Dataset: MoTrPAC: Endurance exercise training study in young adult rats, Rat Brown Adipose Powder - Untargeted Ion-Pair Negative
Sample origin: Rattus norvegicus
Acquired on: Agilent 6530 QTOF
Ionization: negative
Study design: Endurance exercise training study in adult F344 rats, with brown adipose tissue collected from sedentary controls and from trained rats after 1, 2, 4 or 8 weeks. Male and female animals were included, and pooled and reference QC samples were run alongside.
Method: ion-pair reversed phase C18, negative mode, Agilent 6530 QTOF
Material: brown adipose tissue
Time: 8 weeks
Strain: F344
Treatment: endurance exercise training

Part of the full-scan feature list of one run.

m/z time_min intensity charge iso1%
698.934 0.15 2.6e3 - -
370.917 0.18 2.5e3 - -
362.292 0.23 2.9e3 - -
119.036 0.35 3.3e3 - -
370.914 0.46 2.6e3 - -
458.970 0.46 2.6e3 - -
376.923 0.46 2.5e3 - -
552.886 0.48 3.5e3 - -
562.976 0.50 2.6e3 - -
494.934 0.55 3.0e3 - -
634.885 0.55 2.7e3 - -
658.940 0.75 2.8e3 - -
119.036 0.76 1.0e4 - -
1079.939 0.76 9.4e3 - -
1035.936 0.76 7.5e3 - -
805.986 0.76 5.1e3 - -
562.982 0.80 2.7e3 - -
210.923 0.81 3.3e3 - -
536.915 0.83 2.6e3 - -
528.903 0.83 2.6e3 - -
494.931 0.90 3.6e3 - -
600.953 0.91 2.8e3 - -
370.916 0.93 3.0e3 - -
946.971 1.00 8.1e3 - -
924.984 1.00 6.1e3 - -
749.012 1.01 1.2e4 - -
662.989 1.03 4.5e3 - -
1034.940 1.05 1.4e4 - -
405.017 1.05 1.1e4 - -
774.944 1.05 9.6e3 - -
845.999 1.05 9.4e3 - -
306.038 1.05 8.6e3 - -
1066.936 1.06 4.5e3 - -
254.978 1.08 1.3e4 - -
1073.914 1.08 1.3e4 - -
1041.966 1.08 9.6e3 - -
962.958 1.08 5.0e3 - -
1148.931 1.10 5.2e3 - -
881.044 1.10 4.3e3 - -
729.916 1.11 1.4e4 - -
798.945 1.11 1.2e4 - -
716.938 1.11 1.1e4 - -
814.920 1.11 1.1e4 - -
896.926 1.11 1.0e4 - -
1139.946 1.11 1.0e4 - -
618.957 1.11 9.4e3 - -
912.903 1.11 8.7e3 - -
978.934 1.11 8.6e3 - -
1186.995 1.11 7.4e3 - -
732.913 1.11 7.0e3 - -
1098.972 1.11 5.0e3 - -
1162.994 1.11 4.7e3 - -
1178.975 1.11 4.2e3 - -
1043.966 1.11 3.9e3 - -
438.971 1.11 3.9e3 - -
60.020 1.11 3.0e3 - -
879.062 1.13 1.4e4 - -
861.975 1.13 1.3e4 - -
1041.073 1.13 1.2e4 - -
1089.000 1.13 1.1e4 - -
699.961 1.13 9.4e3 - -
1059.047 1.13 7.9e3 - -
1006.994 1.13 7.5e3 - -
1173.007 1.13 7.0e3 - -
227.110 1.13 6.3e3 - -
1141.945 1.13 4.6e3 - -
1065.000 1.13 4.1e3 - -
353.962 1.13 4.0e3 - -
699.075 1.15 1.0e4 - -
617.069 1.15 8.8e3 - -
116.928 1.20 5.3e3 - -
74.025 1.21 6.3e3 - -
284.098 1.21 5.3e3 - -
268.104 1.21 5.1e3 - -
242.080 1.23 1.2e4 - -
271.004 1.23 9.1e3 - -
286.979 1.23 6.0e3 - -
127.052 1.23 5.5e3 - -
875.210 1.25 5.9e3 - -
521.033 1.25 4.8e3 - -
339.063 1.25 3.7e3 - -
537.006 1.25 3.4e3 - -
1186.634 1.26 1.1e4 1 100
883.161 1.26 1.1e4 - -
714.107 1.26 1.0e4 - -
1124.628 1.26 9.3e3 - -
111.947 1.26 7.0e3 - -
503.046 1.26 4.3e3 - -
459.140 1.26 3.3e3 - -
616.130 1.28 8.4e3 - -
299.104 1.28 7.7e3 - -
394.103 1.28 4.5e3 - -
304.071 1.30 5.5e3 - -
622.185 1.30 4.7e3 - -
666.211 1.30 3.8e3 - -
595.147 1.30 3.7e3 - -
791.224 1.30 2.9e3 - -
466.124 1.31 1.3e4 - -
643.246 1.31 9.1e3 - -
639.181 1.31 5.8e3 - -
1030.390 1.31 4.8e3 - -
468.138 1.31 4.6e3 - -
89.026 1.31 3.0e3 - -
387.163 1.33 1.3e4 - -
642.230 1.33 1.3e4 - -
310.126 1.33 1.1e4 1 15
118.051 1.33 1.0e4 - -
174.089 1.33 9.2e3 - -
708.223 1.33 6.2e3 - -
131.082 1.33 5.5e3 - -
291.044 1.33 3.9e3 - -
628.177 1.33 3.0e3 - -
298.114 1.33 2.8e3 - -
385.147 1.33 2.6e3 - -
1045.011 1.35 1.2e4 1 26
396.121 1.35 7.7e3 - -
334.082 1.35 6.3e3 - -
277.059 1.35 6.0e3 - -
714.277 1.35 6.0e3 - -
166.030 1.35 5.4e3 - -
472.178 1.35 4.4e3 - -
845.344 1.35 4.2e3 - -
157.037 1.35 3.8e3 - -
328.126 1.35 3.7e3 - -
634.232 1.35 3.1e3 - -
355.137 1.35 2.8e3 - -
283.114 1.36 8.0e3 - -
556.211 1.36 6.7e3 - -
309.102 1.36 5.0e3 - -
609.183 1.36 4.1e3 - -
347.112 1.36 3.9e3 - -
796.284 1.36 3.0e3 - -
478.112 1.36 2.8e3 - -
209.067 1.36 2.4e3 - -
582.185 1.38 1.2e4 - -
59.014 1.38 1.0e4 - -
271.105 1.38 6.5e3 - -
114.056 1.38 5.5e3 - -
169.008 1.38 5.4e3 - -
303.131 1.38 4.5e3 - -
355.093 1.38 3.6e3 - -
395.104 1.38 3.5e3 - -
127.013 1.38 2.5e3 - -
313.129 1.40 8.6e3 - -
307.074 1.40 5.4e3 - -
139.985 1.40 5.3e3 - -
212.065 1.40 3.9e3 - -
310.029 1.40 3.9e3 - -
368.157 1.40 3.0e3 - -
222.098 1.40 2.9e3 - -
323.078 1.41 1.3e4 - -
168.043 1.41 9.7e3 - -
396.129 1.41 7.2e3 - -
280.141 1.41 7.2e3 - -
693.185 1.41 3.5e3 - -
425.145 1.41 2.9e3 - -
416.147 1.41 2.8e3 - -
173.009 1.43 1.2e4 - -
299.138 1.43 1.2e4 1 14
281.031 1.43 8.4e3 - -
464.098 1.43 7.8e3 - -
121.088 1.43 7.4e3 - -
269.123 1.43 5.7e3 - -
103.040 1.43 5.7e3 - -
383.098 1.43 5.1e3 - -
314.028 1.43 5.0e3 - -
129.020 1.43 4.8e3 - -
286.061 1.43 4.7e3 - -
293.063 1.43 4.6e3 - -
281.128 1.43 4.6e3 - -
211.002 1.43 4.5e3 - -
214.181 1.43 4.5e3 - -
605.115 1.43 4.1e3 - -
267.110 1.43 3.8e3 - -
982.992 1.43 3.6e3 - -
287.008 1.43 3.4e3 - -
354.107 1.43 3.2e3 - -
368.079 1.43 3.0e3 - -
448.093 1.43 3.0e3 - -
294.030 1.43 2.9e3 - -
474.141 1.43 2.6e3 - -
333.122 1.43 2.6e3 - -
205.035 1.43 2.6e3 - -
279.073 1.45 1.2e4 1 25
349.092 1.45 8.5e3 1 23
406.150 1.45 8.4e3 - -
412.118 1.45 7.0e3 - -
99.009 1.45 6.7e3 - -
112.988 1.45 5.6e3 - -
142.999 1.45 5.3e3 - -
418.135 1.45 5.1e3 1 41
111.009 1.45 4.9e3 - -
488.152 1.45 4.0e3 - -
260.149 1.45 3.2e3 - -
289.070 1.45 3.2e3 - -
313.011 1.45 3.0e3 - -
545.211 1.45 2.9e3 - -
434.101 1.45 2.9e3 - -
320.075 1.45 2.8e3 - -
569.151 1.45 2.7e3 - -
296.135 1.46 8.8e3 - -
331.119 1.46 8.0e3 1 17
239.115 1.46 6.8e3 - -
413.124 1.46 6.3e3 - -
243.064 1.46 6.2e3 - -
388.176 1.46 5.5e3 - -
355.060 1.46 5.0e3 - -
343.162 1.46 4.8e3 - -
431.095 1.46 4.3e3 - -
611.144 1.46 4.3e3 - -
295.047 1.46 3.4e3 - -
225.099 1.46 3.4e3 - -
346.057 1.46 3.4e3 - -
452.071 1.46 3.3e3 - -
470.180 1.46 3.3e3 - -
494.119 1.46 3.0e3 - -
337.134 1.46 3.0e3 - -
442.074 1.46 2.6e3 - -
430.092 1.46 2.6e3 - -
274.061 1.48 1.1e4 1 15
232.013 1.48 3.9e3 - -
263.069 1.48 2.8e3 - -
336.135 1.48 2.5e3 - -
198.075 1.50 1.2e4 - -
361.078 1.50 3.3e3 - -
308.098 1.50 2.5e3 - -
374.036 1.51 4.5e3 1 32
495.125 1.51 2.5e3 - -
292.034 1.53 6.2e3 - -
356.065 1.53 6.1e3 1 21
377.044 1.53 3.0e3 - -
436.057 1.53 2.9e3 - -
456.042 1.53 2.8e3 - -
627.097 1.56 3.3e3 - -
222.015 1.58 6.2e3 - -
486.079 1.58 3.3e3 - -
318.984 1.59 3.9e3 - -
239.938 1.59 2.6e3 - -
303.013 1.61 1.4e4 1 21
444.032 1.61 5.4e3 - -
378.998 1.61 3.9e3 - -
466.013 1.61 3.0e3 1 43
298.001 1.63 5.1e3 - -
255.953 1.63 4.9e3 - -
379.001 1.63 3.9e3 - -
460.003 1.63 3.6e3 - -
623.001 1.63 2.6e3 - -
337.955 1.64 4.2e3 - -
607.032 1.64 2.9e3 - -
477.973 1.64 2.7e3 - -
319.984 1.66 7.3e3 - -
383.097 1.66 6.7e3 - -
385.013 1.66 3.1e3 - -
308.965 1.68 2.7e3 - -
333.121 1.68 2.6e3 - -
243.063 1.71 7.2e3 - -
401.986 1.71 5.0e3 - -
193.023 1.73 3.7e3 - -
269.010 1.73 3.5e3 - -
245.032 1.73 3.2e3 - -
211.001 1.74 4.9e3 - -
491.016 1.74 2.5e3 - -
282.053 1.76 6.7e3 - -
311.047 1.76 5.5e3 - -
286.982 1.76 2.5e3 - -
287.962 1.78 2.5e3 - -
395.063 1.79 1.1e4 1 21
295.041 1.79 5.0e3 - -
484.092 1.79 4.7e3 - -
464.021 1.79 4.3e3 - -
566.096 1.79 4.2e3 - -
572.016 1.79 2.7e3 - -
477.066 1.81 1.0e4 1 25
324.006 1.81 9.9e3 1 14
328.107 1.81 8.9e3 - -
488.012 1.81 6.9e3 1 29
495.039 1.81 6.6e3 - -
413.035 1.81 6.3e3 - -
312.050 1.81 5.8e3 - -
233.022 1.81 5.6e3 - -
401.080 1.81 5.3e3 - -
577.041 1.81 4.1e3 - -
415.032 1.81 3.8e3 - -
553.050 1.81 3.7e3 - -
653.025 1.81 3.5e3 - -
546.024 1.81 3.5e3 - -
483.083 1.81 3.4e3 - -
476.058 1.81 3.3e3 - -
497.037 1.81 3.2e3 - -
648.097 1.81 3.1e3 - -
410.025 1.81 2.9e3 1 43
324.094 1.81 2.8e3 - -
584.067 1.81 2.7e3 - -
406.010 1.83 8.5e3 1 20
470.039 1.83 8.3e3 1 25
559.069 1.83 5.4e3 1 33
563.998 1.83 5.0e3 - -
394.053 1.83 4.6e3 - -
263.985 1.83 4.6e3 - -
552.042 1.83 4.5e3 - -
571.022 1.83 3.4e3 - -
641.071 1.83 3.0e3 1 52
267.110 1.83 2.8e3 - -
265.981 1.83 2.8e3 - -
565.993 1.83 2.6e3 - -
579.037 1.83 2.5e3 - -
481.993 1.84 4.1e3 - -
286.105 1.84 3.9e3 - -
570.015 1.84 3.6e3 - -
483.988 1.84 3.1e3 - -
659.044 1.84 2.8e3 - -
573.021 1.84 2.8e3 - -
262.059 1.84 2.6e3 - -
646.001 1.86 3.5e3 1 54
628.024 1.86 2.5e3 - -
492.943 1.89 3.2e3 - -
143.992 1.91 6.0e3 - -
305.023 1.91 5.2e3 - -
394.964 1.91 3.8e3 - -
401.984 1.91 2.6e3 - -
352.947 1.91 2.5e3 - -
400.979 1.93 5.4e3 - -
206.010 1.93 4.5e3 - -
387.028 1.93 4.4e3 - -
340.995 1.93 4.0e3 - -
146.966 1.93 3.6e3 - -
436.947 1.93 2.6e3 - -
392.966 1.94 8.4e3 - -
558.969 1.94 4.8e3 1 48
281.996 1.94 3.2e3 - -
296.900 1.94 3.1e3 - -
614.929 1.94 2.6e3 - -
316.979 1.96 1.0e4 - -
450.922 1.96 3.3e3 - -
505.000 1.96 3.1e3 - -
475.972 1.96 2.5e3 - -
638.974 1.98 6.2e3 - -
452.917 1.98 2.8e3 - -
318.976 1.99 4.8e3 - -
532.926 1.99 3.6e3 - -
654.959 1.99 2.8e3 - -
514.956 1.99 2.6e3 - -
456.996 2.01 9.2e3 - -
621.001 2.01 6.0e3 - -
720.974 2.01 3.9e3 1 45
223.020 2.01 3.6e3 - -
598.956 2.01 3.0e3 - -
560.988 2.01 3.0e3 - -
554.992 2.01 2.9e3 - -
714.961 2.01 2.7e3 - -
374.927 2.01 2.7e3 - -
398.982 2.03 1.3e4 1 22
562.986 2.03 4.8e3 1 49
293.050 2.03 4.6e3 - -
580.984 2.03 3.9e3 - -
412.935 2.03 3.1e3 - -
627.017 2.03 2.9e3 - -
408.961 2.03 2.8e3 - -
590.943 2.03 2.6e3 - -
274.951 2.03 2.6e3 - -
596.955 2.03 2.6e3 - -
397.005 2.04 1.3e4 1 17
556.971 2.04 1.0e4 - -
545.015 2.04 6.0e3 - -
574.953 2.04 5.4e3 - -
476.966 2.04 5.3e3 - -
496.974 2.04 5.2e3 - -
490.965 2.04 5.2e3 1 25
434.951 2.04 4.9e3 - -
572.964 2.04 4.2e3 - -
656.957 2.04 3.4e3 - -
632.956 2.04 3.2e3 - -
220.008 2.04 3.1e3 - -
238.970 2.04 2.7e3 - -
494.939 2.04 2.7e3 - -
432.955 2.04 2.6e3 - -
732.931 2.04 2.6e3 - -
554.876 2.04 2.5e3 - -
534.925 2.04 2.5e3 - -
375.020 2.06 1.1e4 1 13
480.985 2.06 1.1e4 - -
250.972 2.06 1.0e4 - -
539.000 2.06 8.5e3 - -
414.977 2.06 7.4e3 1 23
498.980 2.06 5.5e3 - -
232.999 2.06 5.3e3 - -
516.954 2.06 4.9e3 - -
510.936 2.06 4.6e3 - -
334.973 2.06 4.5e3 - -
61.989 2.06 3.9e3 - -
640.967 2.06 3.5e3 - -
658.947 2.06 3.3e3 - -
532.930 2.06 3.1e3 - -
451.038 2.06 2.9e3 - -
368.921 2.06 2.9e3 - -
674.936 2.06 2.7e3 1 52
616.929 2.06 2.7e3 - -
210.922 2.06 2.6e3 - -
374.993 2.08 1.3e4 - -
463.013 2.08 1.3e4 - -
